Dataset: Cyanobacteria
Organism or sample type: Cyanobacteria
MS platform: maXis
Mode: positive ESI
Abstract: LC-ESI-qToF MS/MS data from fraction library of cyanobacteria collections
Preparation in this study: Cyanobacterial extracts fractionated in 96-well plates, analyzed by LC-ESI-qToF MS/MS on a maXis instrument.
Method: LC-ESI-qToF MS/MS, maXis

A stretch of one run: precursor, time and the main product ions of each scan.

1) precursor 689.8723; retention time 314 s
134.105 59
139.109 72
217.136 60
256.191 80
272.186 56
459.169 60
470.255 67
521.794 60
537.262 59
664.269 57
667.396 64
669.874 82
684.868 85
685.883 81
686.270 61
686.385 149
686.860 320
687.073 79
687.369 158
687.864 258
688.359 135
689.871 999

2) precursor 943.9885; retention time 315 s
165.082 128
368.229 98
423.292 89
432.171 92
478.274 75
481.134 115
518.795 87
518.890 81
529.793 79
533.798 85
535.082 75
656.765 79
707.872 92
707.909 111
723.869 98
782.295 87
825.965 96
838.827 98
853.039 87
882.861 85
924.967 115
943.989 999

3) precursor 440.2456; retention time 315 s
109.066 131
113.043 98
123.029 83
137.044 104
191.145 104
192.144 80
207.115 82
209.152 226
214.178 121
225.131 999
226.132 137
227.129 90
243.141 538
244.142 182
281.173 123
292.248 82
315.166 198
316.166 109
333.171 282
394.133 85
438.268 416
440.248 452

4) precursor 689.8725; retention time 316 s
242.170 38
256.187 67
371.180 38
392.148 46
488.738 61
499.329 43
504.220 36
510.258 38
518.283 38
559.296 35
564.818 71
565.308 38
567.407 43
675.664 35
684.649 38
685.384 35
686.394 73
686.866 174
687.361 133
687.868 123
688.361 77
689.871 999

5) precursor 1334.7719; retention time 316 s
754.459 50
755.441 40
768.461 38
776.424 54
919.225 43
991.165 43
1008.573 58
1042.617 42
1043.593 41
1049.619 38
1063.585 33
1073.508 35
1076.644 31
1206.795 50
1248.349 41
1269.593 30
1290.576 32
1319.657 33
1332.789 72
1334.768 999

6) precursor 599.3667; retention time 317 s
256.189 172
396.158 88
436.152 87
474.304 90
491.308 114
496.281 213
497.281 103
500.304 147
500.814 155
553.750 80
559.503 79
565.311 82
574.760 129
578.339 88
578.837 82
586.896 82
595.856 541
595.942 82
596.354 999
596.861 478
597.355 177
597.408 84

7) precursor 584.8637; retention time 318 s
165.065 108
183.077 157
228.197 217
253.155 151
256.191 999
257.194 135
302.209 108
331.008 103
374.167 422
375.176 195
409.263 108
409.782 144
463.328 105
467.272 131
480.310 987
480.810 333
481.318 174
481.800 141
518.331 195
562.356 123
564.277 107
581.425 133

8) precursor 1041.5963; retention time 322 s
242.170 49
354.012 44
461.068 65
483.239 70
488.307 59
520.224 45
580.745 46
583.246 57
592.681 44
612.335 42
687.348 41
687.887 55
781.182 57
796.386 51
828.470 45
864.283 45
914.518 44
938.527 46
981.052 49
1036.553 49
1037.597 62
1041.593 999

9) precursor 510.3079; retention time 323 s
111.117 95
118.088 58
139.111 115
171.137 212
196.165 87
224.161 154
256.191 999
257.193 358
258.194 80
330.169 72
345.208 54
388.219 85
444.762 246
445.260 130
461.271 107
465.941 58
471.681 56
494.297 241
494.798 91
495.297 85
496.242 55
510.305 111

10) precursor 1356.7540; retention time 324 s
289.103 29
309.162 31
437.271 30
441.297 39
506.322 38
689.851 29
866.625 33
960.514 32
1025.578 31
1038.647 34
1041.584 68
1042.575 66
1055.456 35
1089.085 36
1090.564 36
1210.725 31
1296.647 31
1308.183 32
1351.703 39
1352.770 42
1354.746 46
1356.751 999

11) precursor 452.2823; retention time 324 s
91.053 28
109.100 30
133.948 29
140.052 32
197.139 34
224.166 37
239.166 30
257.173 33
318.150 30
320.206 30
326.231 32
362.258 59
380.261 857
381.263 255
382.263 51
397.193 29
406.164 40
407.196 29
448.210 31
449.948 29
450.271 37
452.283 999

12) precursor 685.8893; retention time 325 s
134.097 80
139.108 161
172.149 69
242.178 82
256.191 341
257.195 69
321.114 70
495.783 83
498.311 101
532.300 69
556.821 169
606.861 89
625.348 84
637.369 92
666.322 83
669.860 79
670.379 95
682.882 347
683.380 360
683.874 349
684.362 165
685.885 999

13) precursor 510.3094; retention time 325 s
95.091 67
97.065 99
111.117 66
139.111 221
171.136 464
171.170 71
172.117 70
224.165 165
256.191 999
257.191 295
295.237 77
330.192 73
330.654 67
382.179 76
425.247 102
428.750 122
444.763 320
445.267 177
445.779 88
494.299 231
494.803 166
495.294 88

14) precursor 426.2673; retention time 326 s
68.938 25
101.043 34
115.088 24
151.111 21
187.041 21
199.148 41
209.132 44
227.148 40
280.178 21
298.183 39
299.185 22
312.199 45
331.690 21
336.233 23
350.236 22
354.246 506
355.248 166
356.247 71
357.278 21
384.180 26
424.252 70
426.265 999

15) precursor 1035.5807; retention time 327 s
227.111 201
288.923 176
425.301 176
432.208 154
525.243 154
601.323 227
680.370 167
683.915 219
687.370 197
690.373 201
697.384 270
701.848 249
702.354 163
721.835 184
814.149 163
828.965 159
852.853 214
890.518 167
970.247 180
972.561 159
1033.641 189
1035.582 999

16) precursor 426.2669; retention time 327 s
95.085 11
227.146 45
298.182 31
312.198 29
354.245 433
355.249 82
356.244 23
357.244 10
424.256 23
426.268 999

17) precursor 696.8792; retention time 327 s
256.189 46
321.113 56
362.197 35
519.334 35
579.810 41
583.266 38
607.842 34
614.371 38
621.862 42
628.716 35
637.349 38
645.358 45
657.867 35
687.871 82
689.841 37
691.038 35
693.381 73
693.880 156
694.375 92
694.855 87
695.347 48
696.879 999

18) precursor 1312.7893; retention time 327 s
256.191 999
257.195 230
266.183 191
407.265 279
450.300 169
464.323 148
478.302 680
479.308 331
492.316 277
493.318 155
559.338 198
639.387 178
656.394 146
754.442 583
755.445 310
756.455 173
1036.654 175
1057.603 248
1197.723 772
1198.730 421
1199.725 387
1312.779 401

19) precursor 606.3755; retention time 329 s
134.100 394
171.137 344
191.176 236
225.124 398
251.136 330
256.189 999
257.187 271
278.159 236
386.262 231
421.329 266
498.288 295
525.279 241
561.255 246
581.296 275
583.775 275
585.344 398
586.351 261
597.335 300
602.329 334
603.345 251
603.835 714
604.343 246

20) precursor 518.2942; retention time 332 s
139.076 33
151.013 35
256.190 37
276.138 30
320.656 34
380.202 37
382.209 40
383.212 50
389.200 69
389.692 37
405.209 44
412.151 35
423.252 31
436.725 41
446.160 37
452.765 34
462.245 50
464.764 38
465.257 30
509.278 33
510.783 30
518.293 999

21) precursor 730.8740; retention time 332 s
256.194 100
315.288 70
391.092 76
528.665 71
588.247 74
666.579 83
693.865 72
694.881 82
695.872 117
696.878 503
697.380 467
697.882 225
698.393 89
702.993 74
704.871 99
705.925 87
707.867 999
708.253 100
708.373 986
708.870 231
727.335 85
729.277 78

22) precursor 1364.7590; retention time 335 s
256.188 122
360.381 149
543.234 122
611.350 139
682.360 146
697.415 146
697.883 159
716.418 162
807.411 142
1006.286 126
1035.647 182
1042.568 152
1119.150 142
1192.010 136
1203.333 199
1292.751 129
1345.979 136
1348.229 126
1355.357 132
1362.759 205
1362.777 413
1364.756 999

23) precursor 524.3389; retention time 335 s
230.148 64
281.233 94
284.113 80
293.158 87
345.163 85
391.316 67
392.299 239
452.319 488
453.319 217
454.324 89
460.720 92
461.731 88
465.269 133
489.491 103
495.790 64
498.000 64
511.797 64
521.300 999
521.800 707
522.300 312
522.807 108
524.341 502

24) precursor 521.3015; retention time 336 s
229.174 38
256.189 66
276.131 41
321.136 40
348.187 45
354.194 39
389.653 35
389.698 34
390.316 61
398.197 34
411.723 38
436.740 36
444.757 53
452.316 139
453.322 46
498.484 51
504.016 46
518.293 358
518.794 496
519.298 264
519.797 75
521.302 999

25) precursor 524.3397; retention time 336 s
175.158 57
283.161 63
298.116 63
339.977 58
348.192 90
349.246 69
390.316 73
392.296 109
433.480 59
439.188 70
452.320 474
453.322 132
453.360 60
460.253 55
468.569 59
469.125 67
521.249 87
521.302 558
521.802 999
522.304 438
522.805 187
524.338 649

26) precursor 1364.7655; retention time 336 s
550.215 78
598.301 102
695.871 111
696.365 78
696.877 176
697.910 138
812.452 78
839.410 82
1019.195 102
1094.538 82
1145.032 82
1184.696 85
1211.703 93
1294.534 85
1340.276 89
1348.479 80
1355.064 120
1356.731 102
1359.797 167
1361.880 82
1362.802 194
1364.772 999

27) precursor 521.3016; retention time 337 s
111.117 128
115.854 57
139.111 130
234.130 62
256.188 63
298.116 49
302.127 49
312.971 48
320.144 56
390.307 61
412.733 46
452.311 162
453.328 53
489.492 52
502.769 53
511.288 65
511.789 73
518.292 655
518.794 572
519.296 644
519.796 159
521.302 999

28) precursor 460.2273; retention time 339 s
117.067 55
139.008 66
175.149 52
209.039 49
212.135 53
227.144 206
228.075 51
279.219 53
311.100 51
332.196 55
334.217 57
356.214 55
371.199 51
372.201 55
388.204 499
389.210 153
390.069 52
390.206 318
391.211 123
422.126 59
440.799 66
460.228 999

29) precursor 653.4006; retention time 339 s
120.078 76
127.073 68
139.111 200
169.126 76
171.138 171
195.111 84
216.108 71
224.164 87
242.173 174
254.174 70
256.191 999
257.195 129
263.140 70
294.185 114
308.194 76
398.264 95
407.259 100
423.247 67
437.251 70
513.299 84
627.399 133
639.373 83

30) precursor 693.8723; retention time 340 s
134.096 30
139.112 88
171.137 102
172.141 32
256.190 312
257.197 35
472.247 48
569.789 37
571.270 52
584.770 41
633.340 57
633.836 50
678.378 41
681.881 31
683.903 29
689.881 45
690.371 35
690.870 132
691.371 219
691.869 154
692.367 140
693.873 999

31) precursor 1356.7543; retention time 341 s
138.054 78
288.917 66
437.288 66
558.350 93
617.166 65
682.890 73
696.428 69
696.888 65
768.463 95
791.449 66
1178.641 82
1211.722 138
1211.785 95
1212.749 101
1229.943 66
1348.770 115
1350.788 280
1350.802 257
1351.799 999
1352.794 594
1353.788 126
1356.751 363

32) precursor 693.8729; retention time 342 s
135.096 28
139.111 81
160.035 43
171.139 30
224.168 35
256.190 323
257.193 81
325.222 31
329.179 30
434.260 30
554.350 30
633.822 33
669.326 32
671.363 29
684.371 36
689.874 31
690.376 48
690.868 237
691.367 206
691.867 177
692.370 164
693.871 999

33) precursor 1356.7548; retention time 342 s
139.111 66
256.195 129
273.169 63
421.278 56
492.320 70
625.321 63
653.422 67
682.895 58
769.451 91
866.533 125
979.608 62
1041.600 59
1104.747 76
1211.738 114
1327.858 60
1348.774 146
1350.792 182
1350.914 96
1351.800 999
1352.798 550
1353.799 138
1356.752 335

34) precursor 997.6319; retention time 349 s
157.075 72
204.011 74
224.161 117
256.192 398
257.192 110
309.199 74
342.238 94
343.241 135
439.289 999
440.292 207
450.226 70
498.289 74
562.260 74
586.317 74
669.898 74
685.889 72
686.202 74
694.373 99
697.873 75
702.872 80
738.308 85
997.629 189

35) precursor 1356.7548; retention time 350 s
256.189 107
257.194 48
421.279 69
492.316 89
559.342 42
653.408 35
768.455 89
769.469 41
866.535 35
1211.747 79
1212.743 126
1213.745 74
1326.805 47
1348.781 43
1349.749 40
1350.786 349
1351.795 999
1352.801 490
1353.035 37
1353.803 213
1354.818 74
1356.757 104

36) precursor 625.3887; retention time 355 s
97.069 89
139.110 136
171.137 282
180.100 104
224.160 92
256.188 350
257.192 125
273.232 82
277.157 85
291.174 82
444.820 87
481.285 94
505.243 82
567.849 87
568.851 136
593.355 82
610.869 113
611.343 90
617.883 85
621.376 120
622.020 82
625.391 999

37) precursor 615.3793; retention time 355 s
120.078 66
134.096 102
169.134 81
171.140 204
179.068 64
180.100 170
183.147 64
227.171 73
251.137 73
256.189 999
257.193 150
308.197 61
341.242 64
362.231 64
417.747 63
443.264 61
469.893 66
510.330 92
527.318 85
561.764 63
583.374 103
613.270 92

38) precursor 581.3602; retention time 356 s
159.134 49
204.099 60
227.150 60
228.198 54
237.130 50
241.143 56
244.116 56
253.139 57
256.156 52
263.057 52
263.131 56
271.235 53
284.193 54
300.178 49
353.230 49
378.265 48
469.287 72
472.251 48
521.218 49
525.225 50
566.269 52
581.363 999

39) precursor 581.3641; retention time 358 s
171.063 53
174.088 52
184.115 61
216.038 49
228.150 57
247.245 61
256.181 56
314.204 53
331.176 63
352.221 52
370.340 59
422.686 55
424.276 57
469.291 48
510.307 52
533.348 64
555.489 57
558.307 48
565.185 52
572.843 60
579.272 71
581.364 999

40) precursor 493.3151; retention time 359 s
134.093 75
152.061 83
179.052 83
194.166 90
207.153 79
226.167 81
243.122 72
253.145 68
284.146 66
355.309 64
356.924 70
403.153 73
445.265 64
455.924 73
461.201 92
491.286 66
493.310 999

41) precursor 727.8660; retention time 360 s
237.878 103
256.191 211
463.242 105
693.864 482
694.365 230
694.872 239
695.368 124
696.878 769
697.380 827
697.885 592
698.380 192
702.354 235
702.856 137
703.378 144
704.862 601
705.365 366
705.792 118
705.868 218
706.366 163
707.871 999
708.370 896
708.869 400

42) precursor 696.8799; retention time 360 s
171.139 41
256.190 102
257.195 24
386.136 18
392.151 20
434.257 14
574.280 23
638.193 15
685.862 15
686.867 14
687.382 23
692.883 44
693.385 64
693.869 558
694.373 664
694.872 290
695.277 16
695.376 126
696.879 999

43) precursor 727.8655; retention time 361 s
693.866 376
694.376 659
694.870 245
695.380 150
696.876 999
697.381 898
697.881 243
698.471 160
700.851 136
701.855 378
702.355 202
702.813 123
702.859 125
704.858 374
705.151 121
705.366 251
705.866 257
707.865 914
708.370 627
708.874 225
709.366 156
725.523 123

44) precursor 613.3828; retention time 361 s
134.093 145
139.110 230
171.136 154
179.124 115
180.101 162
251.141 104
256.190 826
257.197 281
287.197 111
308.192 145
416.205 157
417.759 132
421.284 148
456.231 113
475.238 247
523.240 122
539.265 124
554.272 113
567.288 263
568.305 146
610.312 136
611.285 999

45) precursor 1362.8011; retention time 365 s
139.111 51
161.036 59
256.191 56
441.280 47
620.498 51
653.229 60
675.892 67
683.280 47
823.438 49
1016.388 55
1174.074 49
1199.994 54
1298.723 55
1314.829 49
1317.479 52
1349.801 59
1356.766 88
1357.743 76
1358.756 152
1359.756 104
1360.774 62
1362.807 999

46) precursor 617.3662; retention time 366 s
107.945 131
111.119 125
134.099 118
139.115 166
171.142 110
197.131 114
251.138 171
256.191 999
257.191 307
308.197 147
352.231 169
393.276 116
421.279 138
470.311 118
498.257 149
510.327 307
550.155 129
563.351 127
581.340 158
596.248 125
613.350 153
615.360 138

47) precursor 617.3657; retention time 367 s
114.093 99
134.095 93
139.112 123
147.098 93
172.141 95
180.103 259
251.139 236
256.190 999
257.191 265
258.192 132
266.289 95
323.688 95
330.140 107
352.232 230
364.218 210
388.840 121
418.260 107
501.221 101
510.326 123
542.979 125
562.865 109
611.907 103

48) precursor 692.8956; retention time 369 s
121.098 54
134.095 62
139.111 66
166.119 65
171.137 84
216.101 45
256.191 249
257.193 72
559.362 48
563.827 46
564.331 62
613.890 42
616.352 71
624.365 52
677.389 53
683.395 48
687.384 41
689.885 199
690.387 405
690.878 153
691.376 58
692.895 999

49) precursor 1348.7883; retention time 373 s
224.160 38
255.220 41
346.888 44
494.315 37
561.354 35
643.332 35
683.382 48
705.385 38
830.449 38
960.180 44
971.859 46
996.077 35
997.661 36
1044.383 43
1092.655 44
1103.868 39
1160.799 36
1228.903 43
1245.523 39
1251.761 46
1260.494 59
1348.784 999

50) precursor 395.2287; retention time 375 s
93.058 69
105.069 108
119.085 76
134.103 74
147.115 101
151.113 74
203.062 76
209.127 113
236.139 152
267.124 90
286.311 71
325.193 74
327.927 81
328.724 74
347.222 74
348.196 110
352.234 122
372.131 83
376.274 80
387.142 95
388.844 111
395.230 999

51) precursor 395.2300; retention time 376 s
96.091 52
109.100 49
140.056 50
187.098 45
209.125 45
216.210 50
223.148 46
236.148 54
299.203 49
304.681 59
306.180 58
307.195 54
332.204 79
341.714 49
348.197 86
349.206 71
350.210 89
350.721 53
352.231 234
353.234 80
372.116 87
395.229 999

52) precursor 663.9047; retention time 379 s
134.094 88
139.111 109
171.139 221
195.113 38
224.166 44
256.191 999
257.193 145
277.152 87
308.197 80
346.212 70
421.281 60
492.321 89
527.329 48
559.346 91
560.354 36
568.225 39
590.364 44
590.859 43
606.374 65
606.877 38
653.400 64
654.401 51

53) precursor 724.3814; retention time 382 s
141.099 150
154.024 106
170.181 120
332.230 120
497.343 129
597.284 122
659.225 124
684.873 157
692.893 999
693.400 490
693.898 301
694.394 200
700.741 131
700.879 440
701.371 573
701.882 189
703.885 656
704.388 189
704.891 348
721.440 152
722.422 145
722.862 145

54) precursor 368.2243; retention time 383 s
105.073 48
113.041 40
125.084 36
142.087 37
147.110 52
166.068 36
215.103 42
227.146 65
266.925 37
279.988 39
282.147 39
309.201 45
318.200 41
322.235 38
323.211 48
327.189 52
327.219 38
342.885 48
348.194 39
350.212 60
359.184 40
368.226 999

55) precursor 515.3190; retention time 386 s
110.106 20
157.097 23
176.105 23
176.153 21
185.044 26
213.154 21
235.242 22
278.123 20
353.245 23
429.127 19
430.142 31
441.255 21
451.740 23
452.281 19
463.722 28
496.207 22
497.849 23
501.301 24
512.311 23
513.226 26
513.320 34
515.317 999

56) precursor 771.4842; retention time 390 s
226.952 47
244.206 50
256.130 53
299.155 47
341.126 47
341.229 48
347.037 47
363.178 53
412.288 64
509.808 52
520.355 48
573.968 48
584.280 53
590.788 50
692.894 68
704.862 49
713.900 55
732.796 50
742.911 49
767.534 50
769.378 53
771.487 999

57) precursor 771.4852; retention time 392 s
131.089 35
205.087 30
230.154 29
235.963 29
256.188 35
293.222 28
352.247 28
362.936 29
409.440 28
468.910 35
557.767 29
558.735 33
572.357 30
670.042 32
683.665 28
691.447 29
707.406 29
753.602 42
754.036 29
767.511 30
769.479 30
771.485 999

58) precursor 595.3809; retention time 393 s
128.069 77
170.070 70
171.065 88
199.181 66
267.205 77
296.157 77
314.275 68
322.164 97
331.171 85
342.845 90
343.258 72
364.169 101
426.168 85
428.859 74
475.844 109
536.529 112
538.324 75
562.812 66
591.911 96
592.403 83
593.220 66
595.380 999

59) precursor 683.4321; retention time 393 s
97.106 47
132.144 49
134.096 137
137.137 48
171.135 101
256.191 195
257.192 138
361.211 50
538.191 51
549.328 67
555.187 51
617.365 164
617.873 154
618.361 101
618.867 66
624.368 47
638.757 48
641.184 62
647.256 50
659.188 47
662.172 47
683.433 999

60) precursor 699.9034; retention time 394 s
180.119 113
256.191 259
256.975 113
339.217 116
354.248 113
392.148 113
418.295 134
448.307 110
535.778 121
544.646 116
555.349 110
561.835 123
573.787 113
631.894 121
635.135 126
640.085 126
677.885 157
696.884 205
697.396 308
697.895 390
698.395 149
699.904 999

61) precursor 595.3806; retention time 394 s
151.150 86
214.129 109
235.154 97
285.194 82
305.154 117
347.174 80
359.414 86
366.288 88
419.240 80
422.809 80
435.209 82
471.274 90
500.196 99
520.773 95
525.298 86
537.156 86
559.008 80
571.277 84
574.975 113
586.703 84
592.211 107
595.382 999

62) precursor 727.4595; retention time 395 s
142.094 12
180.103 11
183.098 12
256.190 27
311.253 16
361.190 12
421.235 14
497.306 11
519.307 11
641.347 14
692.896 50
693.396 25
693.890 28
694.406 12
697.415 12
701.381 22
703.890 37
704.388 26
708.317 13
725.322 12
725.512 32
727.458 999

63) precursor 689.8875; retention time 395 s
157.107 211
224.166 233
256.192 999
257.191 233
284.225 319
384.199 250
557.818 215
559.337 267
617.367 521
617.872 344
618.364 250
624.378 293
631.878 237
673.403 241
681.387 306
685.884 426
686.393 413
686.437 310
687.344 228
687.403 577
687.855 224
689.888 603
